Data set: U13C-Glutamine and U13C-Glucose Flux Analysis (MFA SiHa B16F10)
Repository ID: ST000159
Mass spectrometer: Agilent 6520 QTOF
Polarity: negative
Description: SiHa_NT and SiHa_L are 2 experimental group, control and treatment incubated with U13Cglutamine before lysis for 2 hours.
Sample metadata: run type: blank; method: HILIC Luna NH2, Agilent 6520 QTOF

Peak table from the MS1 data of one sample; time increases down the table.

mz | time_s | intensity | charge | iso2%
291.097 | 8 | 7.5e2 | - | -
234.925 | 10 | 1.0e3 | - | -
465.162 | 11 | 1.5e3 | - | -
205.159 | 11 | 7.8e2 | - | -
132.935 | 14 | 1.1e3 | - | -
291.102 | 16 | 9.4e2 | - | -
286.098 | 21 | 8.4e2 | - | -
329.095 | 22 | 1.1e3 | - | -
997.013 | 23 | 1.8e3 | 1 | -
192.069 | 23 | 1.0e3 | - | -
196.992 | 24 | 8.2e2 | - | -
254.909 | 25 | 7.7e2 | - | -
253.016 | 28 | 1.1e3 | - | -
254.904 | 28 | 8.1e2 | - | -
465.158 | 30 | 1.5e3 | - | -
352.858 | 31 | 8.2e2 | - | -
192.902 | 32 | 7.9e2 | - | -
958.973 | 33 | 1.0e3 | - | -
306.072 | 33 | 7.7e2 | - | -
138.937 | 35 | 7.4e2 | - | -
192.904 | 36 | 9.9e2 | - | -
192.071 | 36 | 8.4e2 | - | -
254.959 | 37 | 8.3e2 | - | -
326.034 | 39 | 1.4e3 | - | -
327.026 | 39 | 8.0e2 | - | -
290.058 | 40 | 8.5e2 | - | -
367.243 | 42 | 1.3e3 | - | -
600.231 | 42 | 7.9e2 | - | -
196.995 | 42 | 7.4e2 | - | -
345.094 | 43 | 9.3e2 | - | -
192.067 | 44 | 9.0e2 | - | -
235.179 | 45 | 1.5e3 | - | -
290.063 | 45 | 7.5e2 | - | -
353.140 | 46 | 7.4e2 | - | -
286.101 | 47 | 9.6e2 | - | -
335.902 | 47 | 8.9e2 | - | -
285.046 | 48 | 1.6e3 | - | -
234.924 | 48 | 1.1e3 | - | -
176.985 | 48 | 9.9e2 | - | -
600.237 | 48 | 8.4e2 | - | -
234.078 | 49 | 7.5e2 | - | -
288.908 | 51 | 1.6e3 | - | -
234.922 | 53 | 1.0e3 | - | -
120.037 | 54 | 1.6e3 | - | -
327.026 | 54 | 8.8e2 | - | -
389.307 | 55 | 1.4e3 | - | -
286.104 | 55 | 7.9e2 | - | -
325.026 | 56 | 1.7e3 | - | -
209.066 | 56 | 9.7e2 | - | -
150.935 | 57 | 8.4e2 | - | -
199.169 | 57 | 7.9e2 | - | -
176.930 | 59 | 7.6e2 | - | -
288.911 | 60 | 1.2e3 | - | -
291.099 | 60 | 1.0e3 | - | -
310.903 | 60 | 9.1e2 | - | -
345.099 | 61 | 8.0e2 | - | -
396.862 | 62 | 1.3e3 | - | -
327.031 | 62 | 1.3e3 | - | -
347.104 | 62 | 1.1e3 | - | -
337.896 | 62 | 1.0e3 | - | -
373.090 | 63 | 1.3e3 | - | -
138.940 | 63 | 8.3e2 | - | -
286.100 | 63 | 7.9e2 | - | -
386.818 | 63 | 7.8e2 | - | -
286.104 | 65 | 8.9e2 | - | -
132.936 | 66 | 1.1e3 | - | -
338.898 | 67 | 8.4e2 | - | -
356.991 | 67 | 7.9e2 | - | -
396.868 | 68 | 1.1e3 | - | -
356.997 | 68 | 9.8e2 | - | -
235.180 | 69 | 1.3e3 | - | -
310.900 | 69 | 1.0e3 | - | -
274.052 | 69 | 9.3e2 | - | -
205.159 | 69 | 8.0e2 | - | -
369.238 | 69 | 7.6e2 | - | -
253.019 | 70 | 1.4e3 | - | -
266.151 | 71 | 1.2e3 | - | -
176.982 | 72 | 1.3e3 | - | -
129.091 | 74 | 7.9e2 | - | -
234.923 | 75 | 7.9e2 | - | -
212.076 | 77 | 1.1e3 | - | -
248.047 | 77 | 7.6e2 | - | -
291.095 | 78 | 8.4e2 | - | -
120.039 | 79 | 1.3e3 | - | -
352.859 | 79 | 1.0e3 | - | -
396.863 | 80 | 1.0e3 | - | -
329.095 | 80 | 8.6e2 | - | -
335.903 | 80 | 7.6e2 | - | -
220.062 | 81 | 7.7e2 | - | -
209.936 | 82 | 7.6e2 | - | -
274.055 | 82 | 7.5e2 | - | -
304.056 | 83 | 8.4e2 | - | -
115.077 | 84 | 7.4e2 | - | -
272.099 | 85 | 9.5e2 | - | -
326.034 | 86 | 1.3e3 | - | -
288.910 | 87 | 1.4e3 | - | -
291.099 | 87 | 1.0e3 | - | -
174.060 | 88 | 1.0e3 | - | -
466.161 | 88 | 7.5e2 | - | -
266.150 | 89 | 1.0e3 | - | -
